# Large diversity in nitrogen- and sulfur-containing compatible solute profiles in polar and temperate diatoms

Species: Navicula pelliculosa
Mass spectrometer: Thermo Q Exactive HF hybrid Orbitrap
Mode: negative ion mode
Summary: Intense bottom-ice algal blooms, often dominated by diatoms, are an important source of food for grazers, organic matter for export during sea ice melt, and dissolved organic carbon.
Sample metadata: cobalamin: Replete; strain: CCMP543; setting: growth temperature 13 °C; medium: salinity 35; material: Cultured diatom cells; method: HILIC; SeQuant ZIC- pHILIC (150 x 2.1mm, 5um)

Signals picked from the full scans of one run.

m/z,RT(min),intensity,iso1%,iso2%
114.019,18.63,2.5e5,-,-
172.062,18.63,2.4e5,-,-
127.050,18.63,2.1e5,-,-
216.089,18.63,1.8e5,-,-
128.034,18.63,1.3e5,-,-
110.024,18.63,1.0e5,-,-
91.021,18.66,1.2e5,-,-
188.954,18.66,1.1e5,-,-
94.992,18.68,1.1e5,-,-
337.907,18.68,1.0e5,-,-
134.071,18.71,1.6e5,-,-
164.082,18.71,1.4e5,-,-
146.055,18.71,1.0e5,-,-
101.035,18.72,9.7e4,-,-
195.086,18.74,2.4e5,-,-
120.019,18.74,1.4e5,-,-
61.115,18.75,5.3e5,-,-
88.003,18.75,1.3e5,-,-
283.637,18.75,9.1e4,-,-
60.979,18.77,3.2e5,-,-
174.107,18.79,3.5e5,-,-
61.017,18.80,3.4e5,-,-
253.077,18.80,1.9e5,-,-
96.056,18.80,1.3e5,-,-
214.080,18.82,2.2e5,-,-
174.101,18.82,1.3e5,-,-
178.059,18.82,1.2e5,-,-
61.027,18.83,2.9e5,-,-
132.085,18.83,1.3e5,-,-
188.954,18.83,1.3e5,-,-
128.034,18.85,1.0e5,-,-
156.077,18.86,2.0e5,-,-
229.062,18.86,1.6e5,-,-
213.084,18.88,2.7e5,-,-
271.075,18.88,1.4e5,-,-
148.952,18.88,1.0e5,-,-
227.423,18.89,2.1e5,-,-
337.906,18.89,1.2e5,-,-
196.058,18.91,1.6e5,-,-
157.012,18.91,1.1e5,-,-
238.948,18.91,9.6e4,-,-
60.979,18.92,2.8e5,-,-
311.068,18.92,1.6e5,-,-
114.935,18.97,1.5e5,-,-
60.974,18.97,1.4e5,-,-
141.001,18.97,1.3e5,-,-
228.070,18.97,1.1e5,-,-
107.024,18.98,6.3e5,-,-
150.066,18.98,5.9e5,-,-
131.035,18.98,5.8e5,-,-
61.115,18.98,5.7e5,-,-
66.009,18.98,5.5e5,-,-
124.051,18.98,5.1e5,-,-
110.035,18.98,5.0e5,-,-
108.019,18.98,4.7e5,-,-
97.040,18.98,4.1e5,-,-
90.009,18.98,3.6e5,-,-
121.040,18.98,3.6e5,-,-
111.019,18.98,3.2e5,-,-
152.046,18.98,2.8e5,-,-
144.056,18.98,2.7e5,-,-
119.024,18.98,2.4e5,-,-
177.078,18.98,2.1e5,-,-
116.024,18.98,1.8e5,-,-
115.039,18.98,1.7e5,-,-
166.062,18.98,1.7e5,-,-
84.008,18.98,1.5e5,-,-
88.003,18.98,1.4e5,-,-
110.024,18.98,1.4e5,-,-
72.992,18.98,1.2e5,-,-
112.998,18.98,1.2e5,-,-
127.050,19.00,1.1e5,-,-
213.074,19.01,2.2e5,-,-
128.034,19.01,1.6e5,-,-
166.054,19.04,1.3e5,-,-
227.420,19.08,2.0e5,-,-
117.019,19.08,1.3e5,-,-
143.107,19.09,1.8e5,-,-
337.907,19.09,1.0e5,-,-
216.089,19.11,1.6e5,-,-
146.035,19.11,1.4e5,-,-
110.043,19.11,1.2e5,-,-
272.925,19.11,7.7e4,-,-
206.163,19.12,1.2e5,-,-
61.027,19.14,2.5e5,-,-
71.013,19.15,1.6e5,-,-
139.050,19.15,1.4e5,-,-
164.046,19.15,1.3e5,-,-
100.003,19.15,1.3e5,-,-
150.030,19.15,1.2e5,-,-
101.060,19.15,8.8e4,-,-
100.039,19.17,1.4e5,-,-
173.083,19.18,2.0e5,-,-
152.046,19.18,1.8e5,-,-
172.062,19.18,1.6e5,-,-
133.059,19.18,1.3e5,-,-
135.055,19.18,1.2e5,-,-
104.024,19.18,1.1e5,-,-
179.057,19.18,9.7e4,-,-
61.010,19.20,2.1e5,-,-
60.869,19.21,5.2e5,-,-
227.423,19.24,2.1e5,-,-
91.021,19.26,1.2e5,-,-
136.939,19.28,2.0e5,-,-
64.000,19.29,1.3e5,-,-
60.979,19.31,2.3e5,-,-
176.932,19.32,1.3e5,-,-
61.017,19.34,4.5e5,-,-
61.003,19.34,2.7e5,-,-
102.055,19.34,1.2e5,-,-
60.973,19.35,1.6e5,-,-
61.017,19.37,6.6e5,-,-
138.030,19.37,1.2e5,-,-
114.935,19.37,1.1e5,-,-
112.998,19.38,1.3e5,-,-
125.035,19.41,4.4e5,-,-
111.055,19.41,4.1e5,-,-
61.027,19.41,2.9e5,-,-
113.035,19.41,2.4e5,-,-
98.035,19.41,2.3e5,-,-
166.061,19.41,2.0e5,-,-
140.046,19.41,2.0e5,-,-
139.050,19.41,1.8e5,-,-
84.019,19.41,1.5e5,-,-
92.024,19.43,7.0e5,-,-
163.062,19.43,6.9e5,-,-
157.051,19.43,6.8e5,-,-
150.066,19.43,5.5e5,-,-
159.067,19.43,5.1e5,-,-
107.024,19.43,4.9e5,-,-
95.024,19.43,4.5e5,-,-
189.078,19.43,3.9e5,-,-
93.008,19.43,3.3e5,-,-
138.066,19.43,2.8e5,-,-
172.062,19.43,2.7e5,-,-
146.035,19.43,2.6e5,-,-
137.035,19.43,2.5e5,-,-
201.078,19.43,2.5e5,-,-
89.013,19.43,2.4e5,-,-
164.046,19.43,2.3e5,-,-
144.056,19.43,2.3e5,-,-
69.008,19.43,2.3e5,-,-
152.046,19.43,2.1e5,-,-
133.040,19.43,2.1e5,-,-
216.089,19.43,2.0e5,-,-
134.071,19.43,2.0e5,-,-
210.078,19.43,2.0e5,-,-
190.073,19.43,1.9e5,-,-
123.019,19.43,1.9e5,-,-
206.952,19.43,1.9e5,-,-
184.062,19.43,1.9e5,-,-
228.089,19.43,1.8e5,-,-
135.055,19.43,1.4e5,-,-
108.056,19.43,1.3e5,-,-
174.067,19.43,1.3e5,-,-
191.057,19.43,1.2e5,-,-
72.992,19.43,1.2e5,-,-
120.019,19.43,1.2e5,-,-
66.009,19.45,6.4e5,-,-
116.024,19.45,2.2e5,-,-
127.050,19.45,1.5e5,-,-
135.030,19.45,1.0e5,-,-
60.967,19.46,3.8e5,-,-
61.115,19.48,5.4e5,-,-
100.039,19.48,1.6e5,-,-
61.006,19.48,1.5e5,-,-
89.023,19.54,1.4e5,-,-
134.035,19.55,6.8e5,-,-
118.040,19.55,6.1e5,-,-
159.067,19.55,6.0e5,-,-
133.051,19.55,5.5e5,-,-
107.024,19.55,5.1e5,-,-
175.062,19.55,5.0e5,-,-
90.009,19.55,4.2e5,-,-
149.046,19.55,3.7e5,-,-
60.957,19.55,3.3e5,-,-
146.071,19.55,2.2e5,-,-
198.078,19.55,2.2e5,-,-
164.046,19.55,1.9e5,-,-
184.062,19.55,1.8e5,-,-
179.057,19.55,1.5e5,-,-
225.089,19.55,1.3e5,-,-
115.075,19.55,1.2e5,-,-
96.969,19.55,1.1e5,-,-
171.067,19.57,5.3e5,-,-
123.055,19.57,4.9e5,-,-
150.030,19.57,1.5e5,-,-
96.056,19.57,1.5e5,-,-
166.062,19.57,1.3e5,-,-
161.083,19.57,1.3e5,-,-
118.941,19.57,1.2e5,-,-
71.013,19.59,1.7e5,-,-
198.956,19.59,1.0e5,-,-
176.932,19.62,1.1e5,-,-
151.050,19.65,9.4e4,-,-
61.004,19.66,2.6e5,-,-
61.003,19.70,2.8e5,-,-
143.107,19.70,1.2e5,-,-
227.422,19.73,2.0e5,-,-
91.021,19.73,1.1e5,-,-
60.979,19.76,3.2e5,-,-
117.018,19.79,1.6e5,-,-
85.028,19.79,1.2e5,-,-
60.978,19.80,2.7e5,-,-
87.019,19.80,1.7e5,-,-
280.905,19.80,1.7e5,-,-
98.955,19.80,8.5e4,-,-
213.074,19.84,1.9e5,-,-
60.869,19.85,5.1e5,-,-
107.037,19.85,1.3e5,-,-
166.061,19.85,1.3e5,-,-
108.056,19.87,8.8e4,-,-
61.027,19.88,3.0e5,-,-
61.004,19.88,2.8e5,-,-
172.062,19.88,1.4e5,-,-
66.009,19.90,2.6e5,-,-
150.030,19.90,1.8e5,-,-
191.093,19.90,1.4e5,-,-
118.941,19.91,1.3e5,-,-
87.044,19.91,9.3e4,-,-
227.425,19.93,2.0e5,-,-
222.915,19.93,1.2e5,-,-
134.071,19.95,1.3e5,-,-
191.975,19.95,1.3e5,-,-
60.967,19.99,6.3e5,-,-
114.935,19.99,1.6e5,-,-
61.017,20.01,3.5e5,-,-
141.001,20.01,2.0e5,-,-
135.030,20.01,1.7e5,-,-
175.062,20.02,6.4e5,-,-
107.043,20.02,4.4e5,-,-
64.000,20.02,1.6e5,-,-
100.003,20.02,1.4e5,-,-
337.906,20.02,1.3e5,-,-
148.952,20.02,8.3e4,-,-
128.034,20.04,1.5e5,-,-
96.969,20.05,1.3e5,-,-
102.055,20.07,1.2e5,-,-
84.008,20.09,1.3e5,-,-
124.051,20.10,6.9e5,-,-
150.066,20.10,6.8e5,-,-
82.040,20.10,6.8e5,-,-
159.067,20.10,6.7e5,-,-
121.040,20.10,6.6e5,-,-
125.035,20.10,6.3e5,-,-
90.009,20.10,5.9e5,-,-
157.051,20.10,5.8e5,-,-
171.067,20.10,5.7e5,-,-
123.055,20.10,5.6e5,-,-
149.046,20.10,5.3e5,-,-
93.008,20.10,5.2e5,-,-
69.008,20.10,5.1e5,-,-
99.019,20.10,5.0e5,-,-
111.055,20.10,4.9e5,-,-
162.067,20.10,4.6e5,-,-
189.078,20.10,4.4e5,-,-
111.019,20.10,4.2e5,-,-
138.066,20.10,4.2e5,-,-
97.040,20.10,4.2e5,-,-
140.046,20.10,4.1e5,-,-
67.029,20.10,4.0e5,-,-
202.073,20.10,3.8e5,-,-
137.035,20.10,3.8e5,-,-
113.035,20.10,3.8e5,-,-
76.003,20.10,3.6e5,-,-
152.046,20.10,3.6e5,-,-
119.024,20.10,3.5e5,-,-
190.073,20.10,3.1e5,-,-
138.030,20.10,3.0e5,-,-
173.083,20.10,2.9e5,-,-
76.987,20.10,2.9e5,-,-
172.062,20.10,2.7e5,-,-
150.030,20.10,2.6e5,-,-
179.057,20.10,2.6e5,-,-
123.019,20.10,2.5e5,-,-
98.035,20.10,2.4e5,-,-
108.056,20.10,2.4e5,-,-
94.029,20.10,2.4e5,-,-
72.008,20.10,2.3e5,-,-
72.992,20.10,2.3e5,-,-
193.073,20.10,2.3e5,-,-
139.050,20.10,2.3e5,-,-
127.050,20.10,2.2e5,-,-
205.073,20.10,2.0e5,-,-
225.089,20.10,1.9e5,-,-
96.056,20.10,1.8e5,-,-
178.062,20.10,1.8e5,-,-
100.039,20.10,1.7e5,-,-
161.083,20.10,1.6e5,-,-
177.041,20.10,1.5e5,-,-
174.067,20.10,1.5e5,-,-
166.054,20.10,1.5e5,-,-
115.039,20.10,1.5e5,-,-
119.060,20.10,1.2e5,-,-
186.078,20.13,4.7e5,-,-
187.062,20.13,3.4e5,-,-
173.046,20.13,3.2e5,-,-
116.024,20.13,2.8e5,-,-
164.046,20.13,2.7e5,-,-
191.057,20.13,2.6e5,-,-
216.089,20.13,2.6e5,-,-
94.003,20.13,2.4e5,-,-
228.089,20.13,1.9e5,-,-
164.082,20.13,1.8e5,-,-
200.057,20.13,1.6e5,-,-
165.077,20.13,1.6e5,-,-
185.083,20.13,1.5e5,-,-
204.089,20.13,1.5e5,-,-
151.051,20.13,1.2e5,-,-
87.044,20.13,1.1e5,-,-
75.993,20.16,3.0e5,-,-
171.012,20.16,1.5e5,-,-
198.956,20.16,1.3e5,-,-
133.059,20.16,1.3e5,-,-
283.265,20.21,1.7e5,-,-
174.974,20.21,9.3e4,-,-
192.972,20.23,1.1e5,-,-
76.990,20.26,3.4e5,-,-
140.046,20.26,1.8e5,-,-
119.024,20.26,1.8e5,-,-
135.055,20.26,1.3e5,-,-
89.013,20.26,1.1e5,-,-
166.054,20.26,1.0e5,-,-
60.869,20.27,4.1e5,-,-
280.906,20.27,1.5e5,-,-
249.970,20.27,1.2e5,-,-
112.998,20.29,1.6e5,-,-
227.421,20.30,2.2e5,-,-
256.912,20.30,1.2e5,-,-
206.163,20.30,8.5e4,-,-
107.037,20.32,1.2e5,-,-
61.005,20.34,3.3e5,-,-
60.974,20.34,2.0e5,-,-
101.060,20.34,1.5e5,-,-
256.947,20.34,1.3e5,-,-
84.008,20.34,1.3e5,-,-
114.935,20.34,1.3e5,-,-
100.039,20.35,1.9e5,-,-
96.969,20.35,1.4e5,-,-
157.012,20.35,1.1e5,-,-
61.027,20.37,3.4e5,-,-
214.080,20.37,2.3e5,-,-
61.010,20.37,1.8e5,-,-
115.075,20.37,1.1e5,-,-
337.907,20.38,1.1e5,-,-
61.027,20.41,3.3e5,-,-
188.954,20.41,2.1e5,-,-
191.975,20.41,1.0e5,-,-
272.924,20.43,2.0e5,-,-
71.013,20.43,1.2e5,-,-
60.958,20.45,2.5e5,-,-
198.956,20.45,1.1e5,-,-
179.057,20.46,1.4e5,-,-
128.034,20.48,2.1e5,-,-
203.929,20.48,1.9e5,-,-
171.012,20.48,1.2e5,-,-
104.024,20.48,9.1e4,-,-
65.997,20.49,5.7e5,-,-
189.078,20.49,4.4e5,-,-
152.046,20.49,3.5e5,-,-
67.029,20.49,2.5e5,-,-
138.030,20.49,2.3e5,-,-
123.019,20.49,2.2e5,-,-
201.078,20.49,2.1e5,-,-
191.057,20.49,2.1e5,-,-
135.030,20.49,2.0e5,-,-
100.039,20.49,1.8e5,-,-
94.004,20.49,1.6e5,-,-
246.930,20.49,1.5e5,-,-
60.947,20.51,4.1e5,-,-
178.062,20.51,1.4e5,-,-
249.970,20.52,1.1e5,-,-
98.955,20.52,9.3e4,-,-
76.987,20.54,2.5e5,-,-
60.979,20.54,2.4e5,-,-
73.028,20.54,1.1e5,-,-
132.983,20.59,6.5e5,-,-
61.004,20.59,3.0e5,-,-
76.003,20.60,3.3e5,-,-
112.039,20.60,1.8e5,-,-
134.071,20.60,1.6e5,-,-
89.023,20.60,1.5e5,-,-
108.039,20.60,1.2e5,-,-
112.985,20.60,8.6e4,-,-
61.115,20.62,4.4e5,-,-
94.992,20.62,1.7e5,-,-
133.059,20.62,1.6e5,-,-
121.028,20.63,2.0e5,-,-
66.009,20.66,5.9e5,-,-
164.082,20.66,1.0e5,-,-
157.051,20.68,6.1e5,-,-
198.078,20.68,2.0e5,-,-
110.024,20.68,1.5e5,-,-
156.056,20.68,1.5e5,-,-
161.083,20.68,1.5e5,-,-
154.061,20.68,1.5e5,-,-
143.107,20.68,1.3e5,-,-
238.949,20.70,3.0e5,-,-
89.013,20.70,1.9e5,-,-
118.941,20.70,1.6e5,-,-
